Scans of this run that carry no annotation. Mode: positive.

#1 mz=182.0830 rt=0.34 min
Product m/z	Abundance
65.039	7
77.039	14
79.054	2
81.033	1
84.081	1
91.054	100
92.058	6
93.057	2
94.041	2
94.065	1
95.049	30
96.052	2
103.053	2
105.044	7
107.049	33
108.053	2
109.065	2
117.057	3
118.065	3
119.050	20
120.055	2
120.082	1
123.044	9
134.061	1
135.093	2
136.076	9

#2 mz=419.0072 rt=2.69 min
Product m/z	Abundance
81.034	24
85.029	20
86.097	64
97.028	14
98.976	21
107.048	13
110.976	41
124.991	22
127.039	17
128.986	21
143.117	35
158.999	28
182.996	86
189.008	15
201.007	51
218.975	21
219.017	50
221.019	100
223.016	19
236.984	19
237.029	32
238.985	79
240.983	63
255.017	17
273.030	13
278.142	20
326.971	18
419.003	74

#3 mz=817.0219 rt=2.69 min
Product m/z	Abundance
127.040	1
163.017	2
165.016	1
221.021	5
227.993	2
238.987	5
240.982	3
309.004	1
317.005	1
318.000	2
319.004	1
325.990	1
326.984	3
327.982	2
415.995	2
416.996	4
417.494	1
417.995	3
419.004	100
420.010	15
421.002	94
422.004	12
422.999	21
423.997	2
425.003	1
472.944	1

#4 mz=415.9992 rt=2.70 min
Product m/z	Abundance
81.032	9
85.029	11
86.097	27
121.004	12
127.039	26
143.117	13
145.005	9
158.996	12
163.015	37
170.993	10
182.997	13
198.993	17
201.007	18
215.139	21
218.973	16
219.023	14
220.972	10
221.018	74
226.995	11
236.986	19
237.026	8
238.987	100
254.996	9
273.029	12
290.994	26
309.006	12
328.967	9
414.196	11

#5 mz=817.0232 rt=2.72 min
Product m/z	Abundance
200.986	2
217.120	12
221.018	2
231.094	2
238.991	2
240.983	3
272.165	2
328.148	3
397.207	3
401.210	2
415.217	19
416.225	5
417.997	2
419.004	100
420.006	17
421.002	92
422.002	11
422.996	19
424.001	3
544.258	2
571.313	2
581.298	4
582.290	2
599.303	7
600.309	2
645.310	3
797.405	3
815.412	19

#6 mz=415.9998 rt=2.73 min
Product m/z	Abundance
72.081	20
86.096	64
120.080	18
121.006	26
129.104	23
130.086	42
136.074	25
147.111	42
157.135	38
183.114	32
183.150	27
185.129	20
198.076	24
198.993	25
201.123	100
202.127	41
215.140	41
219.020	34
221.019	69
226.992	19
227.101	18
229.116	22
236.987	31
238.986	91
244.096	27
290.995	31
309.008	26
357.250	19

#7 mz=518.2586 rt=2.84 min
Product m/z	Abundance
84.083	6
101.107	7
116.062	5
130.086	9
136.071	9
173.126	8
187.108	100
188.104	6
201.123	6
209.095	10
215.137	11
229.124	5
232.093	8
255.134	5
290.113	6
298.148	9
315.153	5
347.133	7
349.067	5
351.169	5
382.170	6
391.099	5
405.180	5
408.192	7
478.746	5
515.282	5
516.191	5
516.233	9

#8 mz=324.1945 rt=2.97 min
Product m/z	Abundance
86.094	5
91.053	5
95.050	5
96.080	12
107.047	6
121.072	14
126.092	8
130.065	7
130.095	8
132.045	6
133.078	6
135.094	9
136.076	5
145.028	5
153.036	6
158.095	6
163.087	100
164.093	7
180.103	5
181.097	50
193.038	8
204.044	5
204.082	7
210.114	6
241.036	6
261.146	7
263.120	5
274.056	6

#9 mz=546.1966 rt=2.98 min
Product m/z	Abundance
70.065	9
86.097	13
107.051	7
116.071	5
124.079	7
133.032	5
136.077	5
138.090	31
143.118	5
162.072	6
171.116	7
187.105	6
201.127	10
203.107	5
213.161	5
215.139	16
223.107	5
230.075	5
327.145	5
348.077	7
385.089	14
387.069	5
390.063	12
403.095	100
404.098	24
407.084	6
477.233	21
544.182	7

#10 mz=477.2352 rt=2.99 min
Product m/z	Abundance
70.066	2
72.080	2
84.081	5
86.098	6
107.050	2
110.071	4
120.079	4
130.063	2
136.073	2
137.060	2
168.065	2
175.084	2
181.097	1
186.123	2
235.111	2
255.078	2
257.153	2
260.063	2
268.137	2
296.136	2
324.118	2
332.219	2
361.128	2
457.226	2
461.302	4
462.310	2
474.210	2
477.230	100

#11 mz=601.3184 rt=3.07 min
Product m/z	Abundance
70.066	11
84.081	7
102.094	7
129.104	9
143.116	7
185.127	9
185.162	8
187.106	10
200.140	7
201.123	14
211.106	9
211.143	8
229.120	7
244.093	7
251.102	7
296.094	9
314.137	11
338.143	9
432.116	7
437.257	7
456.249	7
538.297	11
555.310	85
556.314	14
583.304	10
598.234	12
599.305	8
601.310	100

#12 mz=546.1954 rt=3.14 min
Product m/z	Abundance
70.066	4
72.082	3
86.097	3
126.092	14
129.104	3
130.053	3
136.076	8
159.114	3
187.148	4
201.121	3
215.141	3
227.174	3
240.107	3
240.131	4
247.112	3
312.095	3
313.111	3
385.085	12
386.090	3
387.140	4
403.096	100
404.101	26
405.096	8
406.098	3
407.086	3
481.260	12
503.221	3
543.208	3

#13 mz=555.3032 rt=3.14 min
Product m/z	Abundance
70.064	6
84.083	8
114.100	6
129.100	12
136.076	8
147.075	6
161.092	5
166.088	5
173.092	7
179.093	5
189.084	6
201.127	8
215.149	7
217.123	6
229.152	10
230.156	7
255.116	5
265.119	8
268.140	5
309.090	7
342.137	5
359.154	6
400.147	6
439.165	7
461.144	6
553.160	7
553.239	5
555.301	100

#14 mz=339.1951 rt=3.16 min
Product m/z	Abundance
70.066	5
83.084	6
86.096	5
120.080	11
122.060	4
126.089	6
130.092	5
134.097	11
135.091	6
136.076	24
137.060	15
137.083	5
151.074	8
159.090	6
163.086	20
164.073	11
165.066	4
175.123	5
176.115	5
181.099	12
182.080	7
182.108	5
183.082	5
194.119	12
196.097	100
197.081	26
198.083	5
218.089	4

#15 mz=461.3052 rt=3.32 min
Product m/z	Abundance
70.063	7
84.081	76
85.083	8
86.097	15
95.048	8
99.057	8
120.082	23
126.092	10
130.087	11
136.075	17
138.091	7
180.101	13
197.109	10
219.152	13
229.135	10
249.090	7
257.125	8
261.098	9
278.157	7
332.221	57
333.231	13
346.240	9
377.190	7
397.287	14
415.297	56
416.298	21
443.285	8
461.301	100

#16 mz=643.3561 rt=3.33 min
Product m/z	Abundance
86.099	7
120.078	6
127.039	8
136.076	6
166.083	6
185.091	6
196.092	6
201.128	6
217.119	7
226.120	9
229.157	8
242.151	13
263.142	6
272.129	5
325.186	7
330.210	5
340.077	6
343.162	8
401.183	6
438.267	11
439.255	6
456.244	6
602.020	15
621.178	7
624.158	6
640.270	6
641.210	6
643.353	100

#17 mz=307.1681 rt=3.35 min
Product m/z	Abundance
77.040	3
96.084	3
108.080	3
110.069	3
110.095	2
122.060	9
123.066	4
124.076	9
134.097	4
136.075	100
137.078	8
138.092	68
139.037	2
139.092	5
152.069	4
156.084	2
161.104	3
164.071	75
165.075	6
171.009	2
173.085	2
177.063	2
178.069	3
180.103	10
203.109	2
207.114	2
246.101	2
260.144	3

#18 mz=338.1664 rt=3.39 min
Product m/z	Abundance
86.095	37
87.045	32
120.081	100
126.090	85
127.044	30
136.077	63
163.106	30
164.072	38
166.083	31
169.037	33
180.068	49
180.104	34
183.077	33
190.050	43
191.073	29
196.098	50
201.027	29
208.060	48
208.101	29
210.005	32
237.075	38
242.147	29
259.123	30
265.056	36
278.048	40
278.088	32
335.654	39
336.152	31

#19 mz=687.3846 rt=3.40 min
Product m/z	Abundance
116.068	4
130.087	4
170.093	3
180.102	5
199.113	4
201.122	5
211.157	3
215.138	3
219.143	4
259.091	5
277.171	3
289.159	3
313.160	3
342.194	4
371.215	3
371.709	3
377.156	3
389.164	4
404.060	3
407.138	3
415.208	4
484.235	3
499.085	3
500.271	5
503.205	3
572.291	4
575.004	3
687.375	100

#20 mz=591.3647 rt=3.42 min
Product m/z	Abundance
86.096	7
89.060	69
90.064	11
120.081	15
124.074	6
133.086	100
152.075	7
167.078	6
177.112	43
180.102	15
183.148	6
186.097	7
187.109	9
221.144	9
229.118	8
229.156	6
269.120	8
301.117	9
301.155	11
302.113	7
312.087	6
313.109	7
383.091	6
446.156	6
542.328	7
588.340	17
589.273	6
591.361	6

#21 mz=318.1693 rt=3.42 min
Product m/z	Abundance
67.053	18
84.043	13
86.096	13
114.092	17
124.075	45
125.094	13
136.077	14
150.092	84
152.071	19
166.086	21
178.087	14
180.073	18
180.102	100
181.103	12
185.010	12
189.052	12
194.082	25
195.088	55
196.097	24
244.093	29
270.198	19
271.064	12
274.142	31
291.179	24
301.158	48
302.141	26
315.661	18
318.167	21

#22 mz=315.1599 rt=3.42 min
Product m/z	Abundance
84.080	15
136.078	9
161.066	13
161.143	8
167.053	9
174.073	9
180.100	12
183.078	15
188.084	8
196.074	8
207.045	8
210.090	11
218.097	10
227.106	9
230.050	8
233.074	20
240.107	14
251.080	13
259.114	10
269.151	7
271.132	14
277.094	8
283.082	8
284.140	12
293.140	23
294.145	10
313.119	8
315.156	100

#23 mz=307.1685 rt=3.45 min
Product m/z	Abundance
81.057	6
83.084	4
92.061	5
94.068	10
96.044	5
96.082	5
106.066	5
110.060	8
110.095	5
120.085	5
121.087	6
122.060	14
123.070	10
124.075	15
126.094	11
136.076	97
137.077	12
138.091	77
139.094	12
152.073	16
159.031	5
164.071	100
166.088	12
180.101	11
201.058	5
229.054	5
230.087	5
233.069	8

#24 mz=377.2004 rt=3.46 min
Product m/z	Abundance
70.064	5
72.082	10
85.086	5
86.096	15
104.054	6
120.081	100
121.083	9
159.100	5
172.116	11
180.100	16
182.114	5
217.137	21
219.151	28
220.151	8
230.116	5
233.168	5
235.080	5
238.153	5
247.143	15
263.139	7
271.101	6
277.101	5
279.169	21
374.184	5
374.688	7
375.160	7
375.191	5
377.197	32

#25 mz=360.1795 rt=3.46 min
Product m/z	Abundance
86.096	49
89.061	6
111.046	5
126.091	7
130.066	6
137.059	6
148.070	6
152.076	4
164.068	5
180.102	12
184.047	5
199.182	26
217.101	8
218.081	5
219.063	4
227.174	8
238.042	7
240.096	5
245.183	8
271.096	5
277.100	5
305.161	5
313.105	4
331.171	5
335.656	7
357.667	13
358.167	8
360.175	100

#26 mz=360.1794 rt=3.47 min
Product m/z	Abundance
69.033	7
86.096	69
87.098	7
123.044	38
134.106	6
177.055	15
180.102	7
191.069	28
199.181	47
203.074	10
218.079	9
219.066	26
237.076	7
245.186	17
256.064	8
267.101	8
271.098	26
272.102	7
295.096	9
297.154	6
313.107	95
314.109	20
323.092	12
341.106	12
343.142	6
357.672	13
358.173	9
360.176	100

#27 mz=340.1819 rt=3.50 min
Product m/z	Abundance
83.085	8
89.062	6
110.072	7
122.063	8
124.075	8
126.090	9
136.075	11
144.075	7
164.072	100
165.074	27
180.104	22
182.081	11
183.083	14
188.070	7
191.068	6
196.095	11
199.057	8
202.122	6
208.094	6
219.067	17
261.177	6
293.080	8
305.089	6
313.106	8
337.172	9
337.674	14
338.169	10
340.177	43

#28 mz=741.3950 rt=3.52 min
Product m/z	Abundance
182.082	1
741.388	100

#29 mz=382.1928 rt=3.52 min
Product m/z	Abundance
84.077	1
89.059	3
97.065	2
99.044	3
111.042	2
120.079	2
125.080	2
133.087	2
172.074	1
180.100	1
216.107	2
221.135	2
226.040	1
239.046	2
260.051	1
260.127	2
261.129	1
303.145	1
305.157	3
316.089	1
331.172	1
338.178	1
357.667	1
379.180	3
379.682	9
380.187	3
380.245	1
382.189	100

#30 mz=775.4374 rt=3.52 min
Product m/z	Abundance
129.111	2
133.065	2
133.083	3
137.023	3
157.084	3
172.113	3
177.119	3
200.141	3
229.161	3
255.109	3
275.099	2
300.135	2
303.169	2
359.156	2
399.161	2
427.243	2
513.137	2
571.324	2
584.554	2
585.269	2
603.217	2
608.209	2
615.310	2
642.356	2
765.815	2
773.247	3
773.403	2
775.430	100

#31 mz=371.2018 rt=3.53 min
Product m/z	Abundance
89.059	45
99.044	84
111.043	29
124.076	31
126.097	19
131.070	28
133.085	38
137.097	19
155.069	25
177.055	29
177.110	22
180.103	35
219.126	18
261.131	22
287.142	18
303.144	61
305.159	57
312.118	19
331.173	40
332.175	30
347.169	100
348.172	20
349.183	39
360.170	20
369.205	23

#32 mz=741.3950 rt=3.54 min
Product m/z	Abundance
89.060	1
120.080	1
155.069	1
180.102	1
200.143	1
377.169	1
622.038	1
741.388	100

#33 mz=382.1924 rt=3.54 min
Product m/z	Abundance
84.081	4
99.042	2
120.083	6
124.076	7
125.078	3
126.090	3
177.110	2
180.103	89
181.104	20
182.113	2
200.197	2
209.083	3
220.096	2
222.107	3
233.070	2
238.106	6
239.219	2
240.112	3
261.132	3
299.109	2
303.170	20
304.179	4
326.146	3
347.170	3
375.192	3
379.170	4
379.683	13
382.191	100

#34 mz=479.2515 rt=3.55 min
Product m/z	Abundance
86.098	4
89.060	9
113.059	3
120.083	5
130.087	3
133.085	3
145.068	3
156.079	4
180.101	5
187.141	3
194.091	4
243.187	3
255.146	3
261.131	3
263.141	3
297.125	4
328.105	3
334.142	3
352.155	3
356.081	3
357.172	4
393.205	3
420.124	3
476.195	4
476.241	26
476.743	11
477.241	15
479.246	100

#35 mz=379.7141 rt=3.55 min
Product m/z	Abundance
120.080	15
124.075	22
129.101	4
130.090	3
162.091	3
174.058	4
179.073	5
179.106	3
180.103	100
181.106	7
210.152	3
219.147	5
249.060	4
259.128	5
281.131	3
285.114	3
303.171	39
304.175	7
305.160	4
313.105	3
334.193	4
338.205	3
347.170	3
352.120	3
357.175	6
361.106	4
373.101	3
377.184	4

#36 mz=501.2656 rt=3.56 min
Product m/z	Abundance
70.064	13
86.097	11
116.070	6
118.088	7
126.092	9
164.070	8
166.086	9
173.125	7
180.103	12
198.123	7
218.159	8
261.129	6
265.126	7
270.187	8
303.165	6
334.171	11
368.166	6
379.162	6
393.140	8
412.142	7
437.240	11
467.193	6
486.209	6
498.192	7
498.257	18
499.218	11
499.257	13
501.259	100

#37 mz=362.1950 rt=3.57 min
Product m/z	Abundance
67.055	5
101.069	5
110.071	10
133.085	9
150.092	5
171.117	4
177.057	4
180.106	4
187.144	5
206.117	12
231.076	6
235.146	7
238.108	4
240.122	4
244.093	5
253.047	4
285.097	4
300.128	5
315.110	5
315.663	5
333.111	4
344.193	4
355.094	4
359.683	6
360.181	5
360.231	6
360.314	6
362.192	100

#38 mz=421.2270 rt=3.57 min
Product m/z	Abundance
70.065	3
89.060	3
120.080	2
124.076	5
125.096	2
133.062	2
166.090	3
180.102	12
181.104	2
194.108	3
207.116	3
208.098	7
237.136	2
277.082	3
277.151	2
288.123	2
293.152	3
294.157	3
295.162	3
299.141	3
303.168	8
349.189	3
393.204	3
418.212	6
418.713	15
419.169	3
419.220	5
421.223	100

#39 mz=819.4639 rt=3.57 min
Product m/z	Abundance
116.071	3
128.072	1
133.086	3
208.132	1
229.193	1
303.169	2
313.158	2
357.246	1
378.163	1
476.188	2
486.187	1
660.233	1
669.193	1
776.270	1
800.282	1
806.315	1
811.753	1
815.367	2
816.243	1
816.812	1
817.335	2
819.455	100

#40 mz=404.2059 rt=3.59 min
Product m/z	Abundance
69.034	1
84.083	1
86.097	1
87.044	2
89.058	1
96.045	1
99.044	1
120.081	1
124.077	2
131.072	1
133.085	2
144.078	1
180.102	3
259.102	1
261.129	1
282.130	1
305.155	1
347.166	1
349.182	2
375.200	1
379.178	1
379.685	1
391.189	1
393.213	1
401.195	3
401.696	6
402.201	3
404.202	100

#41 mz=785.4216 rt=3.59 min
Product m/z	Abundance
155.069	1
785.414	100

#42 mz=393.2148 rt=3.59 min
Product m/z	Abundance
69.035	22
87.044	57
89.060	94
99.044	74
111.043	34
122.066	30
133.084	72
144.077	42
155.072	19
177.114	43
180.102	26
217.108	26
230.107	22
250.096	19
252.098	21
261.132	57
271.120	100
272.130	48
277.149	20
287.151	56
303.143	28
305.155	74
331.174	48
347.167	41
349.182	68
375.199	41
391.197	80
393.211	81

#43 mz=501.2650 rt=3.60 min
Product m/z	Abundance
84.081	1
86.097	3
89.060	2
120.081	9
133.086	4
136.077	2
143.118	3
159.092	1
166.087	2
208.098	2
215.139	5
216.152	1
217.104	2
221.106	1
239.148	1
270.181	4
271.182	2
303.164	2
305.157	2
329.148	1
330.154	2
380.155	2
498.250	15
498.758	11
499.199	1
499.260	6
499.760	3
501.259	100

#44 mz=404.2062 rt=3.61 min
Product m/z	Abundance
69.033	2
84.080	7
89.062	4
111.044	3
116.070	2
120.081	2
121.101	2
124.077	3
126.090	7
130.066	2
168.064	2
188.103	2
199.076	2
220.101	2
229.155	2
234.076	3
266.097	2
279.135	3
284.145	2
297.109	2
334.120	3
375.191	2
393.210	3
401.189	3
401.697	3
402.201	7
402.285	2
404.201	100

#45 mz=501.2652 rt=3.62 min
Product m/z	Abundance
70.064	2
86.095	2
120.081	3
124.078	2
133.089	3
157.103	1
171.114	3
173.078	1
180.104	5
189.128	1
215.140	4
216.141	2
217.102	2
229.161	2
230.114	2
270.185	3
286.146	2
345.122	1
349.178	2
393.210	2
485.127	1
498.190	1
498.249	18
498.753	9
499.212	2
499.252	7
499.752	3
501.260	100

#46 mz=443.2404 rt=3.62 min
Product m/z	Abundance
84.083	1
86.096	2
89.059	1
120.079	4
133.086	4
136.078	4
141.065	5
166.085	1
180.102	3
185.167	2
283.144	1
299.156	2
301.121	1
302.179	5
303.145	1
315.134	1
317.148	5
318.153	2
349.185	3
393.212	2
401.257	2
418.214	2
437.237	1
440.226	11
440.728	9
441.119	1
441.202	4
443.236	100

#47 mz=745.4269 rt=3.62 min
Product m/z	Abundance
70.066	1
120.082	1
133.087	1
180.103	1
741.386	1
742.394	2
743.330	1
743.395	1
745.419	100

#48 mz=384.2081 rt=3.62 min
Product m/z	Abundance
83.087	1
89.057	2
126.091	1
130.083	2
133.088	5
139.041	1
144.078	2
156.081	1
162.089	1
164.071	1
179.124	1
180.103	3
181.106	1
221.137	1
251.098	1
258.139	3
260.131	3
267.056	1
279.094	2
283.101	1
284.123	1
303.170	1
357.190	2
363.135	1
381.198	2
381.702	6
382.200	3
384.204	100

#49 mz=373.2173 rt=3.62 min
Product m/z	Abundance
83.084	9
89.060	100
120.084	8
124.078	18
133.086	56
134.093	9
144.078	26
166.086	10
169.086	8
170.060	25
177.110	41
180.102	11
188.109	14
189.080	9
190.082	8
214.052	24
218.044	8
221.138	10
224.135	8
231.123	10
267.063	8
279.055	9
283.186	8
288.987	8
297.998	10
354.135	8
363.114	8
371.157	12

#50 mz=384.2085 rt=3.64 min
Product m/z	Abundance
81.070	3
89.060	6
124.074	5
133.085	5
146.118	5
177.124	2
180.104	3
210.088	2
224.094	2
240.107	3
247.086	3
258.089	2
258.132	7
259.133	4
282.073	3
304.113	2
308.140	2
322.125	3
335.059	3
338.102	2
342.130	2
344.229	3
360.189	3
366.220	2
373.141	3
381.699	9
382.191	3
384.205	100

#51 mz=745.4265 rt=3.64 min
Product m/z	Abundance
86.097	1
120.081	1
134.091	1
136.076	1
180.102	1
184.097	1
213.123	1
373.942	1
378.187	1
399.216	1
441.211	1
444.184	1
488.543	1
492.138	1
493.178	1
520.262	1
520.768	1
523.266	1
585.123	1
607.311	1
617.286	1
626.303	1
731.279	1
742.387	2
742.776	1
743.334	1
743.379	3
745.419	100

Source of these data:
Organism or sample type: Homo sapiens
Acquired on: maXis
Study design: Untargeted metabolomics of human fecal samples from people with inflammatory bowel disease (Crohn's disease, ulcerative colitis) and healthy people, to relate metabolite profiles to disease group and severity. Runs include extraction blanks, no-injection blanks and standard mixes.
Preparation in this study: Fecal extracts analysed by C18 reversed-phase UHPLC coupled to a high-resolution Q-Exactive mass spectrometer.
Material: feces
Clinical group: Crohn's disease
Dataset: IBD Severity Part 2 Human Samples
